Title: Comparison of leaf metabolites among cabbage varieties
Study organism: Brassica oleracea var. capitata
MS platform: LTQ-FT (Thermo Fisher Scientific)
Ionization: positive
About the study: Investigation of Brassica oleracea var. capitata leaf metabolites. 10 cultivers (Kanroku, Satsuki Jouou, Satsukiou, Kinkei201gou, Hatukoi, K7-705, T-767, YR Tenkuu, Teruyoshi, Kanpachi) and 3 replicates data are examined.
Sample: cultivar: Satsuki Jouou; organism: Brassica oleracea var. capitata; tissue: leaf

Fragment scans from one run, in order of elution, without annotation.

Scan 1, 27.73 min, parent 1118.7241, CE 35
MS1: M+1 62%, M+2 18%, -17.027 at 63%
# MZ;abundance
1008.972;5.9
1051.680;100.0
1091.396;17.4

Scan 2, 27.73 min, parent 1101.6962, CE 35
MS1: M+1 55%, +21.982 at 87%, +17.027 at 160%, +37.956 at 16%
# MZ;abundance
339.156;5.3
485.268;15.3
486.242;8.3
504.328;3.1
598.389;3.5
607.358;9.5
632.350;4.3
647.221;31.7
665.356;100.0
891.453;9.2
892.513;3.8
970.421;5.4
988.544;5.5
1043.477;16.5
1083.673;34.5

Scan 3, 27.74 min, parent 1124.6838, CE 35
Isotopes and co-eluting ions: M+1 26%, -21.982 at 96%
# MZ;abundance
994.649;5.1
995.701;6.6
1038.662;3.9
1065.679;76.5
1066.667;100.0
1095.777;3.3
1105.711;17.8
1106.669;25.4

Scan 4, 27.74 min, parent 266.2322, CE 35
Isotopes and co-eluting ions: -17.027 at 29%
# MZ;abundance
166.113;8.3
167.095;5.7
174.126;6.9
201.991;47.8
222.992;5.3
238.048;100.0
239.133;4.2
248.026;3.0
249.025;23.8
250.028;10.2
251.021;10.3

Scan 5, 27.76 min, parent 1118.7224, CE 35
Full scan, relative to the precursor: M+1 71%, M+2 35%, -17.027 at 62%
# MZ;abundance
888.301;100.0
892.483;29.3

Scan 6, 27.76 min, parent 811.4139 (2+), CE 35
# MZ;abundance
665.942;7.5
666.647;7.7
680.094;48.8
680.893;7.4
722.656;9.9
727.737;3.5
736.615;100.0
737.488;18.9
788.183;19.3
788.959;3.7
793.339;6.7
794.090;3.3
801.716;7.3
994.446;3.8
1065.453;6.3
1066.506;4.2
1164.505;16.1
1165.563;9.9
1166.546;3.9
1221.661;4.9
1222.601;5.6

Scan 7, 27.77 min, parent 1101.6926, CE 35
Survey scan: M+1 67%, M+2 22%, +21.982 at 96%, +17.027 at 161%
# MZ;abundance
339.229;5.3
391.308;3.4
485.282;24.0
486.246;8.8
504.403;4.5
536.202;3.5
598.336;3.5
607.326;12.2
647.379;35.1
665.291;100.0
745.300;3.3
875.351;4.1
891.487;7.7
892.494;8.7
970.495;8.9
1043.503;16.8
1083.679;32.9

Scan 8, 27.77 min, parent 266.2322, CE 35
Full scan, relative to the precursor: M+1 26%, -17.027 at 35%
# MZ;abundance
166.128;11.1
167.183;6.0
174.133;8.3
202.005;56.1
237.944;100.0
249.122;39.5
250.165;6.3
251.132;4.9

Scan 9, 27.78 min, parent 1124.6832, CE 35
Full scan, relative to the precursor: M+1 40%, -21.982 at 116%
# MZ;abundance
994.563;7.5
995.592;6.4
1037.697;3.2
1038.652;3.2
1065.648;100.0
1066.630;84.0
1095.608;3.7
1096.603;3.2
1105.686;22.3
1106.649;21.2

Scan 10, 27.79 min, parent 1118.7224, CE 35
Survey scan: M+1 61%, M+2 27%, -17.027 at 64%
# MZ;abundance
618.400;4.2
839.820;5.2
1019.495;7.7
1047.782;7.7
1060.423;4.3
1087.562;100.0
1100.759;3.8

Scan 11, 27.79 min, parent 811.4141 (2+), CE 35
# MZ;abundance
666.164;10.5
666.976;4.3
680.158;50.6
680.926;9.8
722.791;10.3
723.549;3.3
727.751;3.9
736.715;100.0
737.470;26.4
788.146;15.2
788.862;6.3
793.640;8.4
794.556;3.2
801.720;4.9
994.557;3.6
1065.501;5.8
1066.490;4.2
1164.594;11.9
1165.561;14.5
1166.583;5.1
1221.565;5.7
1222.582;6.0

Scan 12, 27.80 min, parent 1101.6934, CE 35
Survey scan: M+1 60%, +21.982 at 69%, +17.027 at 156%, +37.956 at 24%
# MZ;abundance
339.088;3.6
391.213;3.4
485.324;25.9
486.391;5.2
504.388;3.7
607.289;10.0
632.326;4.6
647.384;32.0
665.261;100.0
745.297;4.5
873.385;3.0
891.501;8.3
892.443;5.4
970.590;6.8
988.561;5.2
1043.498;17.5
1083.575;33.8
